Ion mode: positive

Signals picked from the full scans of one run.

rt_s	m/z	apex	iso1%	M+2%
75	145.051	2.0e1	-	-
75	487.034	1.2e1	-	-
75	259.965	1.2e1	-	-
76	148.062	5.4e1	-	-
76	588.075	1.5e1	-	-
76	261.043	2.2e1	-	-
77	396.046	4.8e1	-	-
77	275.999	4.2e1	-	-
77	486.037	1.4e1	-	-
78	163.063	1.1e1	-	-
79	514.131	3.9e1	-	-
79	152.060	5.7e1	-	-
79	101.028	2.1e1	-	-
80	136.063	6.2e1	-	-
80	189.045	4.5e1	-	-
80	115.042	2.9e1	-	-
80	124.041	4.8e1	-	-
80	175.118	1.4e1	-	-
81	451.059	4.1e1	-	-
81	129.024	4.1e1	-	-
81	143.036	2.0e1	-	-
82	247.049	1.9e1	-	-
82	275.990	2.8e1	-	-
82	134.054	1.6e1	-	-
83	165.060	4.3e1	-	-
83	158.966	1.7e1	-	-
83	131.044	1.3e1	-	-
83	166.056	1.3e1	-	-
83	495.020	1.3e1	-	-
83	365.109	2.7e1	-	-
84	397.054	1.7e1	-	-
84	127.041	2.2e1	-	-
85	134.042	1.7e1	-	-
85	104.108	4.2e1	-	-
85	104.055	3.7e1	-	-
86	365.116	2.2e1	-	-
86	492.183	1.9e1	-	-
87	348.080	4.6e1	-	-
87	189.047	2.6e1	-	-
87	113.968	2.0e1	-	-
87	102.093	1.8e1	-	-
87	259.975	1.2e1	-	-
88	158.961	1.6e1	-	-
88	170.017	1.8e1	-	-
88	465.000	1.4e1	-	-
89	141.023	3.3e1	-	-
89	462.986	2.9e1	-	-
89	147.077	1.7e1	-	-
89	113.026	5.8e1	-	-
89	130.050	4.5e1	-	-
89	148.065	3.6e1	-	-
89	405.993	3.0e1	-	-
89	261.064	2.1e1	-	-
90	125.027	5.0e1	-	-
90	450.987	3.6e1	-	-
90	227.020	2.8e1	-	-
90	187.025	2.2e1	-	-
90	275.998	1.3e1	-	-
90	455.012	1.1e1	-	-
90	222.067	3.5e1	26	-
90	391.973	1.3e1	-	-
91	157.016	4.2e1	-	-
91	230.995	3.6e1	-	-
91	147.034	3.2e1	-	-
91	247.136	1.8e1	-	-
91	289.979	1.6e1	-	-
91	150.063	1.5e1	-	-
91	102.090	1.5e1	-	-
91	409.026	2.9e1	-	-
91	588.064	1.8e1	-	-
91	138.059	1.3e1	-	-
92	187.114	1.9e1	-	-
92	263.959	1.6e1	-	-
92	338.102	3.6e1	-	-
93	229.157	5.9e1	-	-
93	229.161	6.0e1	-	-
94	130.050	5.4e1	-	-
94	175.113	1.6e1	-	-
95	348.076	3.7e1	22	-
95	277.032	3.7e1	-	-
96	276.005	2.6e1	-	-
97	169.015	1.1e1	-	-
98	211.971	1.7e1	-	-
98	124.048	1.4e1	-	-
98	228.970	2.7e1	-	-
98	115.041	1.4e1	-	-
98	263.026	1.1e1	-	-
99	397.051	1.3e1	-	-
100	166.063	2.7e1	-	-
100	155.005	1.7e1	-	-
100	382.084	1.2e1	-	-
103	229.159	1.7e1	-	-
104	381.089	3.9e1	-	-
104	396.050	1.8e1	-	-
105	143.959	1.6e1	-	-
106	158.965	2.4e1	-	-
107	121.068	2.4e1	-	-
108	524.204	5.1e1	-	-
108	102.094	1.6e1	-	-
108	278.576	2.9e1	-	-
108	699.079	1.2e1	-	-
109	556.145	3.9e1	-	-
109	697.092	3.4e1	-	-
109	190.076	3.0e1	-	-
109	290.577	1.9e1	-	-
109	338.099	1.7e1	-	-
109	337.089	1.4e1	-	-
110	169.020	1.2e1	-	-
111	416.024	2.6e1	-	-
112	159.030	2.0e1	-	-
112	130.967	1.5e1	-	-
112	350.042	1.5e1	-	-
112	524.197	6.1e1	-	-
113	166.064	5.6e1	-	-
113	261.030	1.7e1	-	-
113	356.089	1.6e1	-	-
113	361.004	1.6e1	-	-
113	275.564	3.2e1	-	-
113	152.062	2.9e1	-	-
113	189.961	2.5e1	-	-
113	381.088	2.4e1	-	-
113	243.051	1.9e1	-	-
114	213.984	3.5e1	-	-
114	219.138	2.6e1	-	-
114	113.969	3.2e1	-	-
115	113.965	3.2e1	-	-
115	247.129	3.1e1	-	-
115	169.015	1.8e1	-	-
116	142.050	2.5e1	-	-
118	778.297	1.3e1	-	-
119	128.952	1.9e1	-	-
119	247.135	2.6e1	-	-
120	219.135	3.5e1	-	-
120	158.963	2.9e1	-	-
120	155.006	1.9e1	-	-
120	916.330	1.6e1	-	-
120	130.051	1.1e1	-	-
121	258.152	2.6e1	-	-
121	148.060	1.7e1	-	-
121	702.136	1.4e1	-	-
122	116.075	3.3e1	-	-
122	102.095	1.3e1	-	-
123	474.222	3.8e1	-	-
123	137.053	1.2e1	-	-
126	130.970	2.2e1	-	-
126	155.005	2.3e1	-	-
127	246.149	2.0e1	-	-
127	114.971	1.4e1	-	-
128	113.967	4.8e1	-	-
129	422.120	2.6e1	-	-
130	478.119	4.9e1	-	-
130	145.051	1.5e1	-	-
130	114.070	1.5e1	-	-
131	130.968	2.2e1	-	-
131	568.141	2.7e1	-	-
131	481.111	2.3e1	-	-
134	269.114	2.1e1	-	-
134	299.086	1.4e1	-	-
134	304.156	1.4e1	-	-
134	361.190	1.2e1	-	-
135	291.092	2.4e1	-	-
136	203.143	6.0e1	-	-
136	160.081	2.4e1	-	-
136	206.108	2.4e1	-	-
136	151.101	2.3e1	-	-
136	275.120	1.5e1	-	-
136	351.116	5.1e1	-	-
136	335.138	3.8e1	-	-
136	151.098	2.8e1	-	-
136	358.217	2.5e1	-	-
136	186.960	1.4e1	-	-
137	155.000	2.6e1	-	-
137	253.126	1.6e1	-	-
138	158.967	4.5e1	-	-
138	539.139	1.6e1	-	-
139	128.957	2.1e1	-	-
139	347.198	1.6e1	-	-
139	109.029	1.3e1	-	-
142	158.963	4.3e1	-	-
142	130.970	2.3e1	-	-
143	217.160	5.0e1	-	-
143	215.146	2.3e1	-	-
143	162.025	1.5e1	-	-
144	179.053	4.3e1	-	-
145	321.100	5.7e1	-	-
145	376.181	1.5e1	-	-
146	328.204	4.8e1	-	-
146	114.972	1.2e1	-	-
147	113.968	4.6e1	-	-
147	187.067	2.5e1	-	-
147	128.957	2.4e1	-	-
147	138.060	2.1e1	-	-
149	158.966	3.8e1	-	-
150	102.093	2.7e1	-	-
153	131.053	4.2e1	-	-
153	103.057	2.3e1	-	-
153	338.105	4.4e1	-	-
153	149.062	3.0e1	-	-
155	344.088	5.4e1	-	-
155	137.064	4.9e1	-	-
155	395.135	3.1e1	-	-
155	348.180	2.4e1	-	-
156	311.128	3.5e1	-	-
156	158.966	4.9e1	-	-
156	155.010	2.3e1	-	-
156	435.178	1.6e1	-	-
157	206.052	2.6e1	-	-
158	215.145	1.5e1	-	-
159	385.115	4.8e1	-	-
159	155.035	4.6e1	-	-
159	137.022	1.5e1	-	-
159	117.105	1.4e1	-	-
159	382.174	4.6e1	-	-
159	195.128	3.6e1	-	-
159	186.958	1.9e1	-	-
159	132.106	1.1e1	-	-
160	282.152	1.3e1	-	-
161	449.233	1.4e1	-	-
162	423.175	1.7e1	-	-
162	242.104	4.4e1	-	-
164	173.132	2.6e1	-	-
164	102.096	1.8e1	-	-
164	158.088	1.4e1	-	-
165	339.106	1.5e1	-	-
165	331.197	1.3e1	-	-
166	405.164	3.3e1	-	-
166	128.956	2.7e1	-	-
167	159.031	5.2e1	-	-
167	516.230	1.7e1	-	-
167	275.017	1.7e1	-	-
171	132.104	3.6e1	-	-
172	130.969	2.8e1	-	-
176	335.117	5.6e1	-	-
176	135.104	5.3e1	-	-
176	229.156	2.2e1	-	-
177	328.204	1.8e1	-	-
177	186.964	2.0e1	-	-
177	359.236	1.8e1	-	-
179	155.005	2.7e1	-	-
179	128.955	2.1e1	-	-
181	757.180	2.3e1	-	-
182	186.960	1.8e1	-	-
182	155.009	2.4e1	-	-
183	302.210	3.5e1	-	-
185	158.010	1.5e1	-	-
185	102.094	2.3e1	-	-
185	115.967	1.2e1	-	-
186	295.169	1.6e1	-	-
188	309.153	1.2e1	-	-
189	288.204	1.6e1	-	-
190	700.154	3.9e1	-	-
190	111.022	2.0e1	-	-
190	354.053	1.2e1	-	-
192	146.063	3.4e1	-	-
192	130.063	1.7e1	-	-
192	886.222	1.3e1	-	-
193	353.091	5.8e1	-	-
193	483.050	5.2e1	-	-
193	207.068	3.5e1	-	-
193	140.049	2.6e1	-	-
193	186.955	1.5e1	-	-
194	237.129	4.6e1	-	-
195	599.159	2.6e1	-	-
195	166.087	1.5e1	-	-
196	128.955	2.5e1	-	-
197	623.115	1.5e1	-	-
197	360.232	2.5e1	-	-
198	420.140	5.5e1	-	-
198	111.022	2.9e1	-	-
198	277.124	2.6e1	-	-
199	383.102	3.7e1	-	-
199	436.142	2.2e1	-	-
199	441.108	1.9e1	-	-
199	171.068	4.8e1	-	-
199	155.007	2.4e1	-	-
201	604.183	3.1e1	-	-
201	209.156	3.5e1	-	-
202	111.019	2.4e1	-	-
202	145.086	2.0e1	-	-
203	500.069	1.2e1	-	-
203	114.973	1.2e1	-	-
203	155.005	2.3e1	-	-
204	599.163	5.2e1	-	-
204	568.122	4.5e1	-	-
204	552.260	3.3e1	-	-
204	341.139	3.1e1	-	-
204	186.961	1.6e1	-	-
205	259.118	2.8e1	-	-
205	556.232	1.4e1	-	-
205	130.967	2.7e1	-	-
206	339.111	2.2e1	-	-
206	193.087	1.3e1	-	-
207	303.149	2.8e1	-	-
207	128.957	2.3e1	-	-
208	186.965	1.9e1	-	-
208	197.084	4.8e1	-	-
208	227.173	1.5e1	-	-
210	114.974	1.1e1	-	-
211	339.115	1.9e1	-	-
211	111.982	1.5e1	-	-
211	130.969	2.5e1	-	-
211	158.010	1.6e1	-	-
212	259.112	3.5e1	-	-
212	158.005	2.2e1	-	-
213	117.092	4.3e1	-	-
213	603.308	1.2e1	-	-
213	530.261	1.1e1	-	-
213	743.213	5.9e1	-	-
213	363.117	4.3e1	-	-
213	127.075	3.7e1	-	-
213	102.092	2.4e1	-	-
213	780.144	1.8e1	-	-
215	114.968	1.3e1	-	-
216	585.169	2.9e1	-	-
216	585.518	1.5e1	-	-
216	1741.454	5.9e1	-	-
216	681.069	3.8e1	-	-
217	634.073	5.3e1	-	-
217	609.106	2.8e1	-	-
217	130.162	2.7e1	-	-
217	695.080	1.8e1	-	-
218	457.108	2.1e1	-	-
218	619.125	1.9e1	-	-
218	201.010	1.5e1	-	-
219	727.213	4.8e1	-	-
220	158.965	5.6e1	-	-
220	102.093	2.3e1	-	-
220	718.337	1.8e1	-	-
220	158.009	1.4e1	-	-
220	293.118	5.4e1	-	-
221	112.019	1.3e1	-	-
221	366.290	1.3e1	-	-
222	655.191	5.8e1	-	-
222	186.959	2.1e1	-	-
222	263.142	3.0e1	-	-
223	383.149	2.4e1	-	-
224	727.222	2.8e1	-	-
224	110.017	1.1e1	-	-
225	113.967	5.9e1	-	-
225	115.967	1.3e1	-	-
225	128.953	2.8e1	-	-
225	111.021	2.5e1	-	-
226	130.972	2.6e1	-	-
226	410.189	2.4e1	-	-
226	391.202	1.8e1	-	-
226	407.167	3.0e1	-	-
227	560.767	1.4e1	-	-
227	451.131	3.1e1	-	-
227	651.119	1.2e1	-	-
228	1214.202	5.8e1	-	-
228	680.069	4.9e1	-	-
228	1216.220	3.4e1	-	-
228	338.558	2.9e1	-	-
229	597.155	4.4e1	-	-
229	201.013	1.5e1	-	-
230	113.964	3.9e1	-	-
230	619.113	2.2e1	-	-
231	635.076	5.4e1	-	-
231	318.041	2.7e1	-	-
231	410.195	2.4e1	-	-
231	388.350	1.4e1	-	-
232	619.097	3.3e1	-	-
232	288.199	1.6e1	-	-
232	147.118	1.1e1	-	-
232	440.134	3.1e1	-	-
232	1198.212	3.1e1	-	-
232	128.956	2.0e1	-	-
233	592.119	5.9e1	-	-
233	1747.369	1.6e1	-	-
233	587.132	4.2e1	-	-
234	625.160	3.5e1	-	-
234	339.117	2.1e1	-	-
234	745.354	1.4e1	-	-
235	385.131	5.5e1	-	-
235	611.896	5.5e1	-	-
235	1276.247	5.0e1	-	-
235	633.149	3.7e1	-	-
236	333.041	2.3e1	-	-
237	155.005	1.8e1	-	-
237	461.263	1.2e1	-	-
238	640.277	6.0e1	-	-
238	727.204	4.8e1	49	-
239	182.985	1.1e1	-	-
239	130.970	2.7e1	-	-
239	765.385	2.0e1	-	-
239	186.960	2.0e1	-	-
240	158.007	1.4e1	-	-
240	582.153	4.3e1	-	-
240	128.953	3.0e1	-	-
241	207.145	5.5e1	-	-
242	209.155	5.3e1	-	-
242	442.126	3.5e1	-	-
242	127.079	3.1e1	-	-
242	155.073	2.4e1	-	-
243	432.286	3.6e1	-	-
243	667.166	2.1e1	-	-
243	1182.225	2.1e1	-	-
244	957.136	5.6e1	-	-
244	587.144	4.2e1	-	-
244	956.135	4.9e1	-	-
